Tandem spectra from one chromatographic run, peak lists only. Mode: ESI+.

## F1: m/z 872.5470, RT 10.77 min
BEGIN PEAKS
Ion at 158.964, int. 100
Ion at 226.950, int. 80
Ion at 228.948, int. 7
Ion at 668.468, int. 6
Ion at 668.598, int. 21
Ion at 669.593, int. 13
Ion at 868.669, int. 23
Ion at 869.677, int. 26
Ion at 870.609, int. 6
Ion at 870.672, int. 11
END PEAKS

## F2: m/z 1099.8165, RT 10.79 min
BEGIN PEAKS
Ion at 157.125, int. 4
Ion at 216.920, int. 6
Ion at 226.954, int. 29
Ion at 294.941, int. 7
Ion at 362.930, int. 5
Ion at 420.876, int. 4
Ion at 420.908, int. 5
Ion at 498.892, int. 8
Ion at 624.869, int. 5
Ion at 1099.825, int. 100
END PEAKS

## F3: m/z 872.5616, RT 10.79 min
BEGIN PEAKS
Ion at 158.966, int. 84
Ion at 226.949, int. 100
Ion at 270.977, int. 10
Ion at 668.600, int. 23
Ion at 669.552, int. 12
Ion at 669.600, int. 18
Ion at 868.596, int. 8
Ion at 868.686, int. 18
Ion at 869.701, int. 45
Ion at 870.699, int. 9
END PEAKS

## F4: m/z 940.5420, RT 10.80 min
BEGIN PEAKS
Ion at 158.961, int. 29
Ion at 226.903, int. 5
Ion at 226.951, int. 100
Ion at 668.598, int. 20
Ion at 669.592, int. 9
Ion at 670.605, int. 5
Ion at 868.611, int. 6
Ion at 868.672, int. 8
Ion at 869.664, int. 6
Ion at 870.697, int. 7
END PEAKS

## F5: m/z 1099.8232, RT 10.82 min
BEGIN PEAKS
Ion at 226.001, int. 4
Ion at 226.953, int. 16
Ion at 270.974, int. 8
Ion at 362.928, int. 7
Ion at 430.916, int. 9
Ion at 624.842, int. 6
Ion at 668.596, int. 4
Ion at 815.521, int. 4
Ion at 1097.726, int. 4
Ion at 1099.826, int. 100
END PEAKS

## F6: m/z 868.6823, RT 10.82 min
BEGIN PEAKS
Ion at 158.963, int. 25
Ion at 200.958, int. 9
Ion at 226.921, int. 20
Ion at 226.951, int. 52
Ion at 270.974, int. 8
Ion at 362.939, int. 9
Ion at 668.518, int. 7
Ion at 668.594, int. 22
Ion at 669.606, int. 7
Ion at 868.689, int. 100
END PEAKS

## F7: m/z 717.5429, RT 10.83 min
BEGIN PEAKS
Ion at 226.952, int. 44
Ion at 261.154, int. 20
Ion at 347.176, int. 55
Ion at 348.189, int. 15
Ion at 349.192, int. 100
Ion at 350.202, int. 29
Ion at 351.206, int. 65
Ion at 353.227, int. 44
Ion at 715.521, int. 58
Ion at 717.542, int. 55
END PEAKS

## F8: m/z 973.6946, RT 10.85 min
BEGIN PEAKS
Ion at 158.964, int. 10
Ion at 226.951, int. 65
Ion at 333.087, int. 10
Ion at 351.098, int. 19
Ion at 362.927, int. 19
Ion at 430.904, int. 21
Ion at 913.657, int. 9
Ion at 970.705, int. 18
Ion at 971.709, int. 12
Ion at 973.699, int. 100
END PEAKS

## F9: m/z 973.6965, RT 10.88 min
BEGIN PEAKS
Ion at 158.963, int. 16
Ion at 226.951, int. 55
Ion at 294.941, int. 11
Ion at 305.102, int. 8
Ion at 351.103, int. 22
Ion at 362.920, int. 18
Ion at 498.905, int. 8
Ion at 970.724, int. 13
Ion at 971.751, int. 13
Ion at 973.698, int. 100
END PEAKS

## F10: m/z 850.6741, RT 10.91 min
BEGIN PEAKS
Ion at 158.965, int. 6
Ion at 226.952, int. 5
Ion at 347.173, int. 2
Ion at 363.837, int. 2
Ion at 430.895, int. 2
Ion at 666.593, int. 2
Ion at 715.546, int. 3
Ion at 717.375, int. 2
Ion at 718.548, int. 3
Ion at 850.674, int. 100
END PEAKS

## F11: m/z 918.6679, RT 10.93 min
BEGIN PEAKS
Ion at 158.962, int. 15
Ion at 226.950, int. 23
Ion at 270.977, int. 5
Ion at 850.452, int. 7
Ion at 850.672, int. 100
Ion at 851.477, int. 5
Ion at 851.678, int. 48
Ion at 852.565, int. 5
Ion at 852.685, int. 25
Ion at 872.641, int. 4
END PEAKS

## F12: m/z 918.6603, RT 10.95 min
BEGIN PEAKS
Ion at 158.965, int. 8
Ion at 226.948, int. 16
Ion at 850.443, int. 7
Ion at 850.475, int. 7
Ion at 850.549, int. 7
Ion at 850.680, int. 100
Ion at 851.497, int. 4
Ion at 851.677, int. 50
Ion at 852.689, int. 16
Ion at 872.651, int. 5
END PEAKS

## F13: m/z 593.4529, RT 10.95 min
BEGIN PEAKS
Ion at 153.162, int. 5
Ion at 161.124, int. 4
Ion at 175.145, int. 9
Ion at 218.924, int. 5
Ion at 221.121, int. 5
Ion at 225.111, int. 100
Ion at 226.109, int. 15
Ion at 256.260, int. 4
Ion at 560.570, int. 5
Ion at 593.459, int. 23
END PEAKS

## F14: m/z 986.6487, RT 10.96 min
BEGIN PEAKS
Ion at 158.961, int. 14
Ion at 216.927, int. 14
Ion at 226.948, int. 31
Ion at 294.937, int. 8
Ion at 421.228, int. 14
Ion at 850.497, int. 8
Ion at 850.673, int. 100
Ion at 851.544, int. 7
Ion at 851.678, int. 44
Ion at 852.663, int. 15
END PEAKS

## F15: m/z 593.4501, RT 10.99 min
BEGIN PEAKS
Ion at 162.140, int. 7
Ion at 225.074, int. 11
Ion at 225.109, int. 100
Ion at 226.105, int. 9
Ion at 252.965, int. 9
Ion at 264.254, int. 5
Ion at 265.260, int. 8
Ion at 312.330, int. 5
Ion at 578.565, int. 5
Ion at 593.452, int. 15
END PEAKS

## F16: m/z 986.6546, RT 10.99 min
BEGIN PEAKS
Ion at 158.962, int. 6
Ion at 216.923, int. 7
Ion at 226.952, int. 31
Ion at 850.476, int. 7
Ion at 850.549, int. 11
Ion at 850.678, int. 100
Ion at 851.477, int. 7
Ion at 851.685, int. 49
Ion at 852.691, int. 12
Ion at 983.729, int. 7
END PEAKS

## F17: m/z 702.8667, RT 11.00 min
BEGIN PEAKS
Ion at 158.965, int. 35
Ion at 184.076, int. 28
Ion at 226.949, int. 100
Ion at 294.939, int. 10
Ion at 331.183, int. 19
Ion at 332.182, int. 12
Ion at 335.221, int. 11
Ion at 362.921, int. 11
Ion at 631.590, int. 12
Ion at 699.518, int. 13
END PEAKS

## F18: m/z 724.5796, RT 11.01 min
BEGIN PEAKS
Ion at 353.230, int. 23
Ion at 542.478, int. 11
Ion at 656.595, int. 100
Ion at 657.517, int. 15
Ion at 657.599, int. 48
Ion at 658.595, int. 16
Ion at 660.587, int. 11
Ion at 685.411, int. 11
Ion at 721.574, int. 17
Ion at 722.576, int. 14
END PEAKS

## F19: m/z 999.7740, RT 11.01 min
BEGIN PEAKS
Ion at 158.938, int. 4
Ion at 158.964, int. 34
Ion at 226.951, int. 100
Ion at 227.954, int. 6
Ion at 294.932, int. 9
Ion at 362.930, int. 5
Ion at 430.892, int. 4
Ion at 656.584, int. 6
Ion at 997.709, int. 5
Ion at 999.772, int. 51
END PEAKS

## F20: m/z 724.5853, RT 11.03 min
BEGIN PEAKS
Ion at 353.229, int. 16
Ion at 357.189, int. 10
Ion at 542.479, int. 7
Ion at 656.457, int. 9
Ion at 656.594, int. 100
Ion at 657.594, int. 39
Ion at 658.595, int. 16
Ion at 685.438, int. 7
Ion at 721.572, int. 21
Ion at 722.577, int. 8
END PEAKS

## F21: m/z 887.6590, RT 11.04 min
BEGIN PEAKS
Ion at 158.964, int. 29
Ion at 226.898, int. 5
Ion at 226.953, int. 30
Ion at 294.944, int. 5
Ion at 362.931, int. 6
Ion at 664.387, int. 5
Ion at 682.611, int. 6
Ion at 775.532, int. 12
Ion at 776.540, int. 10
Ion at 887.662, int. 100
END PEAKS

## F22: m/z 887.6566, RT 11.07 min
BEGIN PEAKS
Ion at 158.965, int. 6
Ion at 216.910, int. 4
Ion at 218.920, int. 4
Ion at 226.952, int. 21
Ion at 227.965, int. 5
Ion at 243.946, int. 5
Ion at 775.433, int. 4
Ion at 775.502, int. 10
Ion at 776.529, int. 8
Ion at 887.660, int. 100
END PEAKS

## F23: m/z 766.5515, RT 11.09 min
BEGIN PEAKS
Ion at 158.960, int. 6
Ion at 226.949, int. 22
Ion at 331.195, int. 4
Ion at 421.237, int. 4
Ion at 494.282, int. 8
Ion at 630.576, int. 100
Ion at 631.576, int. 44
Ion at 632.540, int. 5
Ion at 632.589, int. 13
Ion at 701.544, int. 6
END PEAKS

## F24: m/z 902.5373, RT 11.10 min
BEGIN PEAKS
Ion at 158.966, int. 41
Ion at 226.950, int. 100
Ion at 294.941, int. 12
Ion at 362.930, int. 4
Ion at 430.921, int. 5
Ion at 494.285, int. 4
Ion at 630.577, int. 12
Ion at 631.576, int. 6
Ion at 834.622, int. 5
Ion at 834.687, int. 8
END PEAKS

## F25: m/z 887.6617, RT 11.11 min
BEGIN PEAKS
Ion at 158.963, int. 4
Ion at 216.919, int. 2
Ion at 226.951, int. 6
Ion at 299.124, int. 2
Ion at 663.415, int. 3
Ion at 775.533, int. 12
Ion at 776.469, int. 2
Ion at 776.549, int. 5
Ion at 777.543, int. 4
Ion at 887.660, int. 100
END PEAKS

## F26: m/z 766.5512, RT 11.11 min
BEGIN PEAKS
Ion at 158.971, int. 8
Ion at 226.953, int. 25
Ion at 421.232, int. 8
Ion at 494.281, int. 5
Ion at 630.583, int. 100
Ion at 631.583, int. 40
Ion at 632.541, int. 5
Ion at 632.605, int. 8
Ion at 763.167, int. 23
Ion at 764.178, int. 26
END PEAKS

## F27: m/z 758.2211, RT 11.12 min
BEGIN PEAKS
Ion at 167.056, int. 54
Ion at 225.043, int. 21
Ion at 226.950, int. 18
Ion at 239.096, int. 42
Ion at 299.060, int. 100
Ion at 300.062, int. 31
Ion at 355.069, int. 31
Ion at 359.024, int. 58
Ion at 415.035, int. 31
Ion at 429.081, int. 21
END PEAKS

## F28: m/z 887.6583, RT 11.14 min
BEGIN PEAKS
Ion at 158.965, int. 4
Ion at 226.952, int. 5
Ion at 630.579, int. 2
Ion at 663.406, int. 2
Ion at 775.430, int. 2
Ion at 775.535, int. 10
Ion at 776.539, int. 4
Ion at 777.535, int. 2
Ion at 883.696, int. 1
Ion at 887.657, int. 100
END PEAKS

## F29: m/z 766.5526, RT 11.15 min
BEGIN PEAKS
Ion at 158.963, int. 8
Ion at 226.951, int. 46
Ion at 333.211, int. 9
Ion at 494.288, int. 18
Ion at 630.578, int. 100
Ion at 631.583, int. 51
Ion at 632.578, int. 11
Ion at 701.553, int. 9
Ion at 763.183, int. 31
Ion at 764.176, int. 54
END PEAKS

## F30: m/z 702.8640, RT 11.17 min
BEGIN PEAKS
Ion at 158.965, int. 29
Ion at 184.073, int. 17
Ion at 226.951, int. 100
Ion at 294.939, int. 7
Ion at 331.190, int. 6
Ion at 333.203, int. 29
Ion at 335.220, int. 8
Ion at 631.575, int. 10
Ion at 632.579, int. 7
Ion at 633.575, int. 6
END PEAKS

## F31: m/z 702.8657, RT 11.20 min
BEGIN PEAKS
Ion at 158.963, int. 37
Ion at 184.074, int. 23
Ion at 226.950, int. 100
Ion at 227.958, int. 8
Ion at 333.204, int. 26
Ion at 334.214, int. 6
Ion at 335.226, int. 5
Ion at 362.931, int. 10
Ion at 631.565, int. 10
Ion at 632.594, int. 7
END PEAKS

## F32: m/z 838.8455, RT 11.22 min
BEGIN PEAKS
Ion at 158.967, int. 21
Ion at 226.952, int. 100
Ion at 227.961, int. 10
Ion at 294.937, int. 12
Ion at 333.207, int. 8
Ion at 362.923, int. 26
Ion at 430.901, int. 14
Ion at 472.301, int. 6
Ion at 701.557, int. 6
Ion at 835.670, int. 6
END PEAKS

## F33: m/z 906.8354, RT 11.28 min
BEGIN PEAKS
Ion at 158.965, int. 26
Ion at 200.963, int. 4
Ion at 226.953, int. 100
Ion at 227.950, int. 5
Ion at 294.943, int. 19
Ion at 362.927, int. 26
Ion at 430.915, int. 32
Ion at 498.901, int. 9
Ion at 566.895, int. 5
Ion at 834.698, int. 4
END PEAKS

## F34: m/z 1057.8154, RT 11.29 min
BEGIN PEAKS
Ion at 158.970, int. 12
Ion at 226.956, int. 45
Ion at 362.933, int. 10
Ion at 421.240, int. 11
Ion at 430.910, int. 16
Ion at 447.903, int. 12
Ion at 448.015, int. 10
Ion at 850.669, int. 16
Ion at 851.676, int. 16
Ion at 1057.813, int. 100
END PEAKS

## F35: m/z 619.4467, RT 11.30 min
BEGIN PEAKS
Ion at 226.959, int. 90
Ion at 250.251, int. 41
Ion at 264.267, int. 55
Ion at 276.951, int. 36
Ion at 477.978, int. 57
Ion at 540.005, int. 100
Ion at 558.027, int. 45
Ion at 616.576, int. 78
Ion at 617.483, int. 36
Ion at 617.575, int. 51
END PEAKS

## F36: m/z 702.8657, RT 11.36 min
BEGIN PEAKS
Ion at 158.965, int. 24
Ion at 184.074, int. 13
Ion at 226.952, int. 100
Ion at 294.938, int. 9
Ion at 317.212, int. 4
Ion at 331.185, int. 5
Ion at 333.195, int. 12
Ion at 334.197, int. 3
Ion at 335.221, int. 6
Ion at 362.926, int. 7
END PEAKS

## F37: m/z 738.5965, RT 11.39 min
BEGIN PEAKS
Ion at 158.959, int. 4
Ion at 226.951, int. 10
Ion at 670.486, int. 7
Ion at 670.608, int. 100
Ion at 671.481, int. 3
Ion at 671.616, int. 46
Ion at 672.615, int. 11
Ion at 735.552, int. 3
Ion at 735.613, int. 2
Ion at 736.601, int. 3
END PEAKS

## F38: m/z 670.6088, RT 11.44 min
BEGIN PEAKS
Ion at 670.310, int. 1
Ion at 670.608, int. 100
END PEAKS

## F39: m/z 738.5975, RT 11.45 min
BEGIN PEAKS
Ion at 367.241, int. 3
Ion at 670.609, int. 100
Ion at 671.612, int. 48
Ion at 672.616, int. 10
Ion at 735.584, int. 4
Ion at 736.591, int. 4
END PEAKS

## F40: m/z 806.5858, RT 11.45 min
BEGIN PEAKS
Ion at 670.608, int. 100
Ion at 671.612, int. 41
Ion at 672.614, int. 11
END PEAKS

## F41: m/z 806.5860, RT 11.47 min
BEGIN PEAKS
Ion at 670.609, int. 100
Ion at 671.615, int. 42
Ion at 672.618, int. 12
END PEAKS

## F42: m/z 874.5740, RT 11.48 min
BEGIN PEAKS
Ion at 158.964, int. 100
Ion at 159.971, int. 3
Ion at 226.950, int. 89
Ion at 367.250, int. 3
Ion at 670.613, int. 30
Ion at 671.549, int. 5
Ion at 671.606, int. 18
Ion at 672.597, int. 3
Ion at 672.633, int. 3
Ion at 735.572, int. 4
END PEAKS

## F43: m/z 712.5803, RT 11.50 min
BEGIN PEAKS
Ion at 644.594, int. 100
Ion at 645.594, int. 39
Ion at 646.599, int. 14
END PEAKS

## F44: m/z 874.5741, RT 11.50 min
BEGIN PEAKS
Ion at 158.964, int. 90
Ion at 226.901, int. 6
Ion at 226.951, int. 100
Ion at 227.957, int. 6
Ion at 670.470, int. 3
Ion at 670.616, int. 28
Ion at 671.614, int. 20
Ion at 672.591, int. 3
Ion at 735.563, int. 4
END PEAKS

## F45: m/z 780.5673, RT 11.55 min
BEGIN PEAKS
Ion at 644.390, int. 2
Ion at 644.590, int. 100
Ion at 645.595, int. 50
Ion at 646.604, int. 11
END PEAKS

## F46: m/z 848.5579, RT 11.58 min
BEGIN PEAKS
Ion at 158.964, int. 100
Ion at 159.962, int. 3
Ion at 226.950, int. 92
Ion at 228.970, int. 3
Ion at 644.601, int. 40
Ion at 645.594, int. 18
Ion at 646.553, int. 3
Ion at 646.597, int. 4
Ion at 646.635, int. 4
Ion at 647.585, int. 4
END PEAKS

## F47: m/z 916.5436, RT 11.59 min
BEGIN PEAKS
Ion at 158.965, int. 36
Ion at 226.952, int. 100
Ion at 227.955, int. 2
Ion at 228.952, int. 2
Ion at 294.939, int. 11
Ion at 644.600, int. 10
Ion at 645.586, int. 4
Ion at 850.683, int. 2
END PEAKS

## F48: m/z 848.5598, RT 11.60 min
BEGIN PEAKS
Ion at 158.963, int. 100
Ion at 159.966, int. 3
Ion at 226.868, int. 3
Ion at 226.952, int. 80
Ion at 227.950, int. 6
Ion at 476.273, int. 2
Ion at 644.581, int. 30
Ion at 645.594, int. 18
Ion at 646.588, int. 6
Ion at 670.608, int. 3
END PEAKS

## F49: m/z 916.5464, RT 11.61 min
BEGIN PEAKS
Ion at 158.965, int. 39
Ion at 226.951, int. 100
Ion at 227.955, int. 5
Ion at 294.934, int. 11
Ion at 644.533, int. 5
Ion at 644.599, int. 13
Ion at 645.584, int. 6
END PEAKS

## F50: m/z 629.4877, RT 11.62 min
BEGIN PEAKS
Ion at 147.116, int. 3
Ion at 158.962, int. 2
Ion at 161.134, int. 4
Ion at 261.146, int. 100
Ion at 262.146, int. 14
Ion at 264.266, int. 8
Ion at 265.257, int. 2
Ion at 282.271, int. 2
Ion at 494.291, int. 6
Ion at 629.488, int. 15
END PEAKS

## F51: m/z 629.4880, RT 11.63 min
BEGIN PEAKS
Ion at 147.107, int. 2
Ion at 261.078, int. 3
Ion at 261.144, int. 100
Ion at 262.148, int. 19
Ion at 262.262, int. 2
Ion at 263.142, int. 3
Ion at 264.266, int. 15
Ion at 265.271, int. 3
Ion at 494.287, int. 4
Ion at 629.483, int. 18
END PEAKS

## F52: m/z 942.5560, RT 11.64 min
BEGIN PEAKS
Ion at 158.965, int. 29
Ion at 226.950, int. 100
Ion at 227.958, int. 3
Ion at 294.941, int. 13
Ion at 298.995, int. 3
Ion at 644.580, int. 3
Ion at 670.607, int. 16
Ion at 671.576, int. 6
Ion at 671.610, int. 6
Ion at 735.617, int. 3
END PEAKS

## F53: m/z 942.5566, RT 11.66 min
BEGIN PEAKS
Ion at 158.937, int. 3
Ion at 158.964, int. 39
Ion at 226.950, int. 100
Ion at 227.963, int. 2
Ion at 228.958, int. 3
Ion at 252.960, int. 2
Ion at 294.942, int. 12
Ion at 670.468, int. 2
Ion at 670.604, int. 16
Ion at 671.601, int. 6
END PEAKS

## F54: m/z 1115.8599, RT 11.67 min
BEGIN PEAKS
Ion at 158.953, int. 6
Ion at 158.965, int. 7
Ion at 226.950, int. 100
Ion at 294.935, int. 7
Ion at 362.928, int. 28
Ion at 421.217, int. 9
Ion at 430.910, int. 12
Ion at 644.558, int. 9
Ion at 719.586, int. 7
Ion at 1115.857, int. 50
END PEAKS

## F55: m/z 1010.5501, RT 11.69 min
BEGIN PEAKS
Ion at 158.938, int. 3
Ion at 158.964, int. 33
Ion at 226.913, int. 12
Ion at 226.951, int. 100
Ion at 227.957, int. 5
Ion at 294.940, int. 9
Ion at 362.919, int. 5
Ion at 365.112, int. 3
Ion at 670.617, int. 11
Ion at 671.588, int. 3
END PEAKS

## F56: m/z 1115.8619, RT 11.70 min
BEGIN PEAKS
Ion at 158.964, int. 17
Ion at 216.922, int. 6
Ion at 218.923, int. 6
Ion at 226.952, int. 100
Ion at 294.931, int. 13
Ion at 319.183, int. 6
Ion at 362.926, int. 19
Ion at 430.895, int. 11
Ion at 498.859, int. 6
Ion at 1115.854, int. 49
END PEAKS

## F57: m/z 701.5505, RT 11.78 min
BEGIN PEAKS
Ion at 158.965, int. 34
Ion at 184.074, int. 18
Ion at 226.951, int. 100
Ion at 294.940, int. 7
Ion at 333.198, int. 29
Ion at 334.208, int. 8
Ion at 335.222, int. 14
Ion at 362.923, int. 7
Ion at 495.279, int. 6
Ion at 701.556, int. 11
END PEAKS

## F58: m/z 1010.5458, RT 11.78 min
BEGIN PEAKS
Ion at 158.964, int. 21
Ion at 160.957, int. 3
Ion at 226.950, int. 100
Ion at 227.942, int. 4
Ion at 228.955, int. 3
Ion at 294.935, int. 8
Ion at 362.911, int. 4
Ion at 365.127, int. 3
Ion at 670.616, int. 11
Ion at 671.593, int. 4
END PEAKS

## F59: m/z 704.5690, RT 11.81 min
BEGIN PEAKS
Ion at 158.961, int. 33
Ion at 184.070, int. 11
Ion at 226.951, int. 100
Ion at 294.930, int. 8
Ion at 333.200, int. 13
Ion at 335.218, int. 33
Ion at 336.210, int. 8
Ion at 337.238, int. 7
Ion at 362.925, int. 11
Ion at 702.549, int. 8
END PEAKS

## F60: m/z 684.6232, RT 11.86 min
BEGIN PEAKS
Ion at 135.020, int. 4
Ion at 158.964, int. 7
Ion at 226.946, int. 9
Ion at 684.618, int. 100
END PEAKS

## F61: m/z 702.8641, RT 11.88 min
BEGIN PEAKS
Ion at 158.960, int. 12
Ion at 184.074, int. 9
Ion at 226.950, int. 100
Ion at 227.957, int. 2
Ion at 294.941, int. 5
Ion at 333.205, int. 7
Ion at 335.216, int. 53
Ion at 336.224, int. 10
Ion at 337.205, int. 5
Ion at 362.927, int. 3
END PEAKS

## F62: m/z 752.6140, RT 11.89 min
BEGIN PEAKS
Ion at 226.951, int. 11
Ion at 270.984, int. 8
Ion at 342.018, int. 6
Ion at 381.224, int. 16
Ion at 494.273, int. 6
Ion at 684.621, int. 100
Ion at 685.495, int. 6
Ion at 685.627, int. 32
Ion at 686.613, int. 6
Ion at 749.573, int. 5
END PEAKS

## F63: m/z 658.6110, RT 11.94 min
BEGIN PEAKS
Ion at 97.107, int. 3
Ion at 158.962, int. 4
Ion at 252.971, int. 5
Ion at 287.155, int. 4
Ion at 421.224, int. 5
Ion at 430.913, int. 5
Ion at 626.601, int. 4
Ion at 655.467, int. 7
Ion at 656.008, int. 5
Ion at 658.606, int. 100
END PEAKS

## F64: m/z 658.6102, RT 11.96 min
BEGIN PEAKS
Ion at 135.005, int. 7
Ion at 158.965, int. 5
Ion at 270.957, int. 2
Ion at 278.277, int. 6
Ion at 288.170, int. 2
Ion at 369.364, int. 2
Ion at 626.588, int. 4
Ion at 627.591, int. 3
Ion at 655.471, int. 2
Ion at 658.606, int. 100
END PEAKS

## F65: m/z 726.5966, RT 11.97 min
BEGIN PEAKS
Ion at 226.948, int. 6
Ion at 542.490, int. 5
Ion at 658.611, int. 100
Ion at 659.510, int. 8
Ion at 659.610, int. 49
Ion at 660.548, int. 5
Ion at 660.604, int. 16
Ion at 666.465, int. 5
Ion at 685.414, int. 8
Ion at 686.448, int. 8
END PEAKS

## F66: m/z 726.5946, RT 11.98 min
BEGIN PEAKS
Ion at 135.003, int. 5
Ion at 226.951, int. 5
Ion at 542.490, int. 8
Ion at 658.483, int. 6
Ion at 658.611, int. 100
Ion at 659.609, int. 41
Ion at 660.599, int. 11
Ion at 666.486, int. 5
Ion at 685.434, int. 8
Ion at 686.427, int. 4
END PEAKS

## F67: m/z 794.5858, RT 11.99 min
BEGIN PEAKS
Ion at 135.003, int. 6
Ion at 226.950, int. 17
Ion at 369.355, int. 5
Ion at 658.454, int. 6
Ion at 658.602, int. 100
Ion at 659.611, int. 33
Ion at 660.621, int. 12
Ion at 666.477, int. 7
Ion at 667.491, int. 4
Ion at 725.564, int. 4
END PEAKS

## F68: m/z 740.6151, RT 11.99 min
BEGIN PEAKS
Ion at 200.954, int. 9
Ion at 226.955, int. 13
Ion at 270.970, int. 8
Ion at 333.194, int. 13
Ion at 670.601, int. 21
Ion at 672.527, int. 12
Ion at 672.627, int. 100
Ion at 673.628, int. 49
Ion at 674.588, int. 8
Ion at 674.625, int. 9
END PEAKS

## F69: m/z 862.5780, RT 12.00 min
BEGIN PEAKS
Ion at 146.985, int. 11
Ion at 158.963, int. 100
Ion at 176.070, int. 10
Ion at 226.904, int. 13
Ion at 226.954, int. 77
Ion at 252.964, int. 9
Ion at 270.983, int. 11
Ion at 658.573, int. 8
Ion at 658.619, int. 13
Ion at 659.585, int. 8
END PEAKS

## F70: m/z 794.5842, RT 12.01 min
BEGIN PEAKS
Ion at 135.005, int. 5
Ion at 216.924, int. 4
Ion at 226.957, int. 12
Ion at 542.453, int. 4
Ion at 658.462, int. 6
Ion at 658.609, int. 100
Ion at 659.613, int. 39
Ion at 660.596, int. 12
Ion at 666.490, int. 5
Ion at 725.560, int. 4
END PEAKS

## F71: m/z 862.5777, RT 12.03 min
BEGIN PEAKS
Ion at 135.004, int. 13
Ion at 158.964, int. 100
Ion at 216.914, int. 6
Ion at 226.955, int. 55
Ion at 293.200, int. 7
Ion at 494.306, int. 6
Ion at 658.540, int. 11
Ion at 658.608, int. 33
Ion at 659.607, int. 13
Ion at 725.538, int. 8
END PEAKS

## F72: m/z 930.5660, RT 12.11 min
BEGIN PEAKS
Ion at 158.963, int. 24
Ion at 159.966, int. 3
Ion at 216.912, int. 3
Ion at 226.876, int. 3
Ion at 226.951, int. 100
Ion at 227.956, int. 5
Ion at 294.936, int. 6
Ion at 658.613, int. 12
Ion at 659.591, int. 3
Ion at 666.488, int. 3
END PEAKS

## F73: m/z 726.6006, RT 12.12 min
BEGIN PEAKS
Ion at 226.952, int. 3
Ion at 542.435, int. 4
Ion at 542.491, int. 16
Ion at 543.503, int. 5
Ion at 658.612, int. 100
Ion at 659.514, int. 5
Ion at 659.617, int. 53
Ion at 660.620, int. 9
Ion at 666.492, int. 8
Ion at 685.450, int. 4
END PEAKS

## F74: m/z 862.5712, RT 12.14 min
BEGIN PEAKS
Ion at 158.966, int. 80
Ion at 216.919, int. 21
Ion at 226.954, int. 100
Ion at 542.483, int. 24
Ion at 543.506, int. 7
Ion at 658.556, int. 8
Ion at 658.614, int. 27
Ion at 659.614, int. 16
Ion at 666.463, int. 20
Ion at 725.555, int. 11
END PEAKS

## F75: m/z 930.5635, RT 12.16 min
BEGIN PEAKS
Ion at 158.964, int. 48
Ion at 226.950, int. 100
Ion at 227.954, int. 10
Ion at 294.942, int. 20
Ion at 542.491, int. 12
Ion at 658.616, int. 18
Ion at 666.479, int. 14
Ion at 667.491, int. 9
Ion at 725.555, int. 20
Ion at 726.571, int. 17
END PEAKS

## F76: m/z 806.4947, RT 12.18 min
BEGIN PEAKS
Ion at 148.004, int. 20
Ion at 200.946, int. 9
Ion at 226.947, int. 26
Ion at 486.253, int. 12
Ion at 526.178, int. 11
Ion at 526.252, int. 86
Ion at 527.257, int. 19
Ion at 528.274, int. 9
Ion at 804.480, int. 10
Ion at 806.495, int. 100
END PEAKS

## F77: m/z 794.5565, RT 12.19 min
BEGIN PEAKS
Ion at 146.983, int. 29
Ion at 226.947, int. 30
Ion at 542.483, int. 100
Ion at 543.486, int. 42
Ion at 658.610, int. 86
Ion at 659.612, int. 55
Ion at 666.478, int. 97
Ion at 667.486, int. 54
Ion at 725.559, int. 71
Ion at 726.551, int. 24
END PEAKS

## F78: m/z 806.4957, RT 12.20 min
BEGIN PEAKS
Ion at 158.961, int. 4
Ion at 200.953, int. 6
Ion at 226.950, int. 24
Ion at 362.921, int. 7
Ion at 430.916, int. 4
Ion at 486.260, int. 7
Ion at 526.259, int. 79
Ion at 527.257, int. 21
Ion at 528.263, int. 5
Ion at 806.500, int. 100
END PEAKS

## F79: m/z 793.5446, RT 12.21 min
BEGIN PEAKS
Ion at 200.953, int. 25
Ion at 226.951, int. 54
Ion at 542.487, int. 95
Ion at 543.487, int. 31
Ion at 658.615, int. 36
Ion at 659.622, int. 20
Ion at 666.488, int. 100
Ion at 667.485, int. 40
Ion at 725.552, int. 79
Ion at 726.550, int. 23
END PEAKS

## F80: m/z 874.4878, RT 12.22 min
BEGIN PEAKS
Ion at 158.965, int. 21
Ion at 226.950, int. 99
Ion at 294.938, int. 12
Ion at 362.920, int. 31
Ion at 430.914, int. 31
Ion at 526.255, int. 17
Ion at 566.894, int. 15
Ion at 806.499, int. 100
Ion at 807.488, int. 39
Ion at 808.504, int. 17
END PEAKS

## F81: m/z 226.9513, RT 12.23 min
BEGIN PEAKS
Ion at 148.090, int. 9
Ion at 162.993, int. 100
Ion at 164.964, int. 8
Ion at 164.992, int. 43
Ion at 172.988, int. 17
Ion at 174.990, int. 5
Ion at 188.023, int. 6
Ion at 201.106, int. 5
END PEAKS

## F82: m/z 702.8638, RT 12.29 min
BEGIN PEAKS
Ion at 158.965, int. 5
Ion at 184.073, int. 100
Ion at 185.078, int. 4
Ion at 226.951, int. 60
Ion at 294.939, int. 6
Ion at 335.216, int. 3
Ion at 362.925, int. 14
Ion at 430.911, int. 7
END PEAKS

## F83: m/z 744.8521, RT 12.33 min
BEGIN PEAKS
Ion at 184.070, int. 7
Ion at 200.952, int. 100
Ion at 226.953, int. 29
Ion at 336.927, int. 39
Ion at 362.927, int. 8
Ion at 378.931, int. 11
Ion at 446.909, int. 6
Ion at 483.245, int. 8
Ion at 542.290, int. 8
Ion at 544.274, int. 8
END PEAKS

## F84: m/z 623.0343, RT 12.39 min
BEGIN PEAKS
Ion at 393.972, int. 22
Ion at 413.980, int. 23
Ion at 415.964, int. 16
Ion at 455.984, int. 20
Ion at 475.993, int. 24
Ion at 477.990, int. 42
Ion at 540.008, int. 100
Ion at 541.005, int. 14
Ion at 558.018, int. 33
Ion at 623.035, int. 85
END PEAKS

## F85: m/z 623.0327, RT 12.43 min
BEGIN PEAKS
Ion at 393.966, int. 23
Ion at 413.978, int. 19
Ion at 415.972, int. 17
Ion at 455.989, int. 25
Ion at 475.991, int. 23
Ion at 477.993, int. 39
Ion at 540.006, int. 100
Ion at 541.011, int. 15
Ion at 558.017, int. 25
Ion at 623.033, int. 100
END PEAKS

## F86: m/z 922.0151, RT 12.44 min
BEGIN PEAKS
Ion at 104.114, int. 4
Ion at 226.945, int. 4
Ion at 288.929, int. 4
Ion at 301.132, int. 11
Ion at 677.998, int. 4
Ion at 816.003, int. 4
Ion at 922.017, int. 100
END PEAKS

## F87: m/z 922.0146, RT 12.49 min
BEGIN PEAKS
Ion at 184.070, int. 3
Ion at 216.910, int. 3
Ion at 278.131, int. 3
Ion at 300.131, int. 4
Ion at 301.111, int. 15
Ion at 301.142, int. 34
Ion at 302.150, int. 5
Ion at 789.941, int. 4
Ion at 791.015, int. 3
Ion at 922.011, int. 100
END PEAKS

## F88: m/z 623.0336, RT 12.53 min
BEGIN PEAKS
Ion at 393.970, int. 24
Ion at 413.975, int. 15
Ion at 415.972, int. 18
Ion at 455.985, int. 21
Ion at 475.993, int. 23
Ion at 477.985, int. 41
Ion at 540.007, int. 91
Ion at 541.009, int. 15
Ion at 558.016, int. 39
Ion at 623.033, int. 100
END PEAKS

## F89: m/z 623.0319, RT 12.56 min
BEGIN PEAKS
Ion at 331.955, int. 12
Ion at 351.958, int. 12
Ion at 393.970, int. 23
Ion at 415.972, int. 19
Ion at 455.985, int. 22
Ion at 475.992, int. 21
Ion at 477.991, int. 47
Ion at 540.008, int. 100
Ion at 558.015, int. 35
Ion at 623.031, int. 95
END PEAKS

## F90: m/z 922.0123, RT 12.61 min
BEGIN PEAKS
Ion at 186.945, int. 2
Ion at 301.092, int. 5
Ion at 301.142, int. 43
Ion at 302.142, int. 8
Ion at 598.928, int. 2
Ion at 622.036, int. 5
Ion at 643.997, int. 4
Ion at 677.985, int. 2
Ion at 789.990, int. 4
Ion at 922.015, int. 100
END PEAKS

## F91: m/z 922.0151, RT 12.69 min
BEGIN PEAKS
Ion at 301.141, int. 33
Ion at 302.139, int. 9
Ion at 434.849, int. 1
Ion at 442.023, int. 1
Ion at 621.998, int. 2
Ion at 644.014, int. 3
Ion at 677.975, int. 3
Ion at 684.703, int. 1
Ion at 789.980, int. 2
Ion at 922.014, int. 100
END PEAKS

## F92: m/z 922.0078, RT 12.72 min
BEGIN PEAKS
Ion at 301.140, int. 39
Ion at 302.074, int. 2
Ion at 302.140, int. 11
Ion at 303.137, int. 2
Ion at 421.215, int. 2
Ion at 622.014, int. 2
Ion at 644.019, int. 2
Ion at 677.967, int. 2
Ion at 789.998, int. 3
Ion at 922.014, int. 100
END PEAKS

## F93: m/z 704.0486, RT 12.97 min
BEGIN PEAKS
Ion at 206.096, int. 6
Ion at 264.908, int. 6
Ion at 452.768, int. 6
Ion at 506.994, int. 6
Ion at 602.034, int. 10
Ion at 622.054, int. 7
Ion at 643.893, int. 12
Ion at 644.008, int. 100
Ion at 645.000, int. 22
Ion at 646.019, int. 8
END PEAKS

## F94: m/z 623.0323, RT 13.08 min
BEGIN PEAKS
Ion at 331.955, int. 12
Ion at 393.970, int. 22
Ion at 413.976, int. 15
Ion at 415.973, int. 12
Ion at 455.989, int. 19
Ion at 475.993, int. 24
Ion at 477.988, int. 38
Ion at 540.007, int. 100
Ion at 558.015, int. 32
Ion at 623.033, int. 88
END PEAKS

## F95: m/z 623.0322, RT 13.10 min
BEGIN PEAKS
Ion at 393.970, int. 23
Ion at 413.976, int. 13
Ion at 415.974, int. 12
Ion at 455.985, int. 20
Ion at 475.992, int. 22
Ion at 477.988, int. 38
Ion at 540.005, int. 100
Ion at 541.011, int. 12
Ion at 558.016, int. 31
Ion at 623.032, int. 98
END PEAKS

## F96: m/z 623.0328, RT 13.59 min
BEGIN PEAKS
Ion at 331.955, int. 16
Ion at 393.971, int. 22
Ion at 413.979, int. 17
Ion at 415.969, int. 14
Ion at 455.988, int. 21
Ion at 475.991, int. 23
Ion at 477.989, int. 40
Ion at 540.006, int. 100
Ion at 558.017, int. 36
Ion at 623.031, int. 93
END PEAKS

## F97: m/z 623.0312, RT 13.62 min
BEGIN PEAKS
Ion at 331.954, int. 12
Ion at 393.971, int. 22
Ion at 413.974, int. 15
Ion at 415.973, int. 15
Ion at 455.986, int. 21
Ion at 475.992, int. 24
Ion at 477.988, int. 38
Ion at 540.006, int. 100
Ion at 558.017, int. 35
Ion at 623.032, int. 96
END PEAKS

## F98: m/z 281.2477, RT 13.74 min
BEGIN PEAKS
Ion at 107.091, int. 6
Ion at 121.025, int. 12
Ion at 135.121, int. 7
Ion at 135.982, int. 5
Ion at 147.114, int. 4
Ion at 148.979, int. 5
Ion at 149.024, int. 100
Ion at 150.003, int. 5
Ion at 150.030, int. 14
Ion at 252.085, int. 4
END PEAKS

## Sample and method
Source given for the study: animalia
MS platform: maXis
Preparation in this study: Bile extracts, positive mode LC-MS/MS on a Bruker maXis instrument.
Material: bile
Method: positive mode LC-MS/MS, maXis
Title: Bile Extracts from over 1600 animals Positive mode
